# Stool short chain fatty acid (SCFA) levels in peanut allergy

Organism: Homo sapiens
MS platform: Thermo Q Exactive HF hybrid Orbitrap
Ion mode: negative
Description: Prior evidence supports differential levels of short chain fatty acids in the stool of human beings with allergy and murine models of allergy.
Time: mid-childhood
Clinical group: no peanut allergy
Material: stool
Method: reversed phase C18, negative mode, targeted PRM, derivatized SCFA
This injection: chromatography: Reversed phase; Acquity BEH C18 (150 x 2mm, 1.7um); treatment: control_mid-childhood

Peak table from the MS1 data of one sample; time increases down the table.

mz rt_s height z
442.8948 557 1.4e4 -
403.8792 558 1.9e4 -
341.0455 558 1.1e4 -
369.8617 558 1.4e4 -
307.8911 558 1.4e4 -
312.9358 558 1.2e4 -
181.0160 558 1.1e4 -
339.8851 558 1.0e4 -
207.9845 558 7.7e3 -
240.9290 558 3.0e4 -
246.9653 558 1.4e4 -
241.8827 558 1.3e4 -
193.9264 558 8.9e3 -
182.9455 558 8.8e3 -
256.9374 558 8.4e3 -
325.9069 558 6.9e3 -
166.9262 559 1.9e4 -
199.8978 559 9.5e3 -
223.9021 559 9.4e3 -
157.0863 559 9.4e3 -
274.0784 559 1.9e4 -
162.0190 559 1.1e4 -
324.8594 559 8.8e3 -
196.9462 559 8.4e3 -
295.9059 559 6.9e3 -
228.9637 559 6.3e3 -
164.9282 559 2.9e4 -
168.0297 559 1.9e4 -
168.9233 559 1.2e4 -
399.9205 559 1.1e4 -
284.9324 559 8.4e3 -
228.9030 559 7.9e3 -
304.0921 559 7.0e3 -
411.8556 559 5.4e3 -
227.9669 559 5.4e3 -
369.9063 559 1.6e4 -
237.1015 559 9.4e3 -
282.1100 559 7.7e3 -
398.8874 559 6.4e3 -
410.8132 559 5.5e3 -
240.9112 560 1.8e4 -
176.8168 560 1.7e4 -
265.8904 560 1.7e4 -
320.9043 560 1.2e4 -
481.8776 560 7.1e3 -
230.9000 560 6.4e3 -
415.8674 560 6.3e3 -
317.8927 560 5.6e3 -
420.8421 560 2.7e4 -
247.9240 560 1.7e4 -
208.0614 560 1.2e4 -
390.8752 560 1.1e4 -
164.9987 560 7.4e3 -
191.0710 560 6.9e3 -
430.8624 560 6.6e3 -
332.9954 560 6.2e3 -
400.9101 560 5.6e3 -
202.9608 560 5.6e3 -
226.9276 560 5.3e3 -
205.8395 560 2.7e4 -
174.9154 560 1.8e4 -
235.8634 560 1.3e4 -
221.9029 560 1.2e4 -
356.8313 560 1.1e4 -
248.9000 560 9.8e3 -
159.0656 560 8.8e3 -
151.0118 560 5.3e3 -
379.9227 560 1.1e4 -
282.9541 560 7.9e3 -
495.8471 560 7.8e3 -
261.8513 560 7.1e3 -
365.8900 560 7.0e3 -
273.1713 560 6.3e3 -
339.9117 561 1.1e4 -
170.8704 561 9.4e3 -
327.8975 561 6.9e3 -
489.8720 561 6.8e3 -
458.8627 561 6.7e3 -
296.8908 561 5.7e3 -
212.0199 561 5.6e3 -
443.8319 561 5.6e3 -
160.8414 561 1.0e4 -
209.8336 561 9.4e3 -
350.8590 561 8.4e3 -
187.8732 561 7.0e3 -
228.9604 561 6.4e3 -
162.8928 561 6.3e3 -
343.8942 561 6.0e3 -
174.0016 561 5.5e3 -
423.8441 561 5.3e3 -
326.1886 561 2.4e4 -
166.9262 561 2.3e4 -
162.8384 561 9.4e3 -
243.0113 561 5.7e3 -
220.9128 561 5.3e3 -
294.9538 562 1.3e4 -
287.9060 562 8.4e3 -
272.9547 562 6.7e3 -
211.0974 562 6.7e3 -
309.8706 562 6.1e3 -
276.9223 562 5.2e3 -
215.9302 562 2.2e4 -
297.9013 562 2.0e4 -
217.9282 562 1.9e4 -
350.9245 562 8.7e3 -
219.8626 562 7.2e3 -
318.9528 562 5.9e3 -
277.9147 562 1.6e4 -
173.9257 562 1.4e4 -
379.2346 562 8.6e3 -
339.9122 562 8.0e3 -
287.9132 562 6.8e3 -
159.8861 562 6.0e3 -
180.8125 562 6.0e3 -
447.9103 562 5.2e3 -
342.2140 563 2.3e4 -
160.9755 563 1.4e4 -
402.1872 563 1.2e4 -
168.0021 563 8.1e3 -
204.9367 563 6.1e3 -
207.8366 563 2.5e4 -
182.9212 563 2.3e4 -
325.9017 563 1.3e4 -
265.8514 563 1.2e4 -
196.9216 563 9.8e3 -
247.1658 563 9.6e3 -
267.8484 563 9.5e3 -
182.9881 563 8.6e3 -
171.1022 563 7.4e3 -
273.9238 563 7.4e3 -
265.9110 563 6.8e3 -
152.9247 563 5.8e3 -
321.1574 563 5.2e3 -
359.8719 563 2.0e4 -
180.9284 563 9.3e3 -
416.8476 563 7.7e3 -
348.8598 563 5.6e3 -
368.8903 563 2.5e4 -
178.8149 563 2.3e4 -
396.8919 563 1.4e4 -
373.9059 563 8.2e3 -
345.0847 563 5.9e3 -
323.9009 564 7.4e3 -
417.9259 564 6.3e3 -
428.9788 564 5.8e3 -
415.1129 564 8.9e3 -
475.8607 564 6.6e3 -
263.8898 564 6.5e3 -
467.0554 564 6.2e3 -
461.0387 564 5.7e3 -
332.0775 565 1.2e4 -
345.8648 565 5.3e3 -
375.8443 565 1.0e4 -
180.9299 565 9.5e3 -
217.8655 565 3.2e4 -
345.9023 565 2.5e4 -
301.9187 565 2.2e4 -
291.8842 565 1.9e4 -
293.8854 565 1.6e4 -
488.8296 565 1.3e4 -
269.0858 565 1.2e4 -
246.8865 565 9.6e3 -
388.8921 565 8.7e3 -
182.8962 565 8.6e3 -
255.8224 565 6.3e3 -
207.8781 565 5.4e3 -
192.9324 565 5.1e3 -
174.9150 565 2.0e4 -
355.8559 565 7.0e3 -
295.8822 565 6.7e3 -
247.9626 565 5.6e3 -
433.8375 565 5.1e3 -
253.9554 566 2.1e4 -
305.9182 566 1.3e4 -
431.1329 566 6.7e3 -
262.9121 566 2.6e4 -
417.1174 566 9.9e3 -
438.8747 566 6.5e3 -
363.8895 566 5.4e3 -
482.8783 566 5.2e3 -
289.8907 566 5.1e3 -
184.9183 566 1.0e4 -
215.0098 567 2.6e4 -
174.9970 567 2.1e4 -
490.0976 567 1.8e4 -
235.9911 567 1.5e4 -
459.1281 567 1.3e4 -
250.1451 567 1.1e4 -
181.0162 567 9.9e3 -
163.8968 567 8.7e3 -
172.8675 567 6.2e3 -
495.0894 567 9.2e3 -
294.9857 567 9.0e3 -
237.9248 567 9.0e3 -
429.8604 567 8.9e3 -
325.8628 567 7.9e3 -
199.0586 567 5.7e3 -
182.9212 567 2.7e4 -
361.8730 567 2.2e4 -
363.0955 567 1.7e4 -
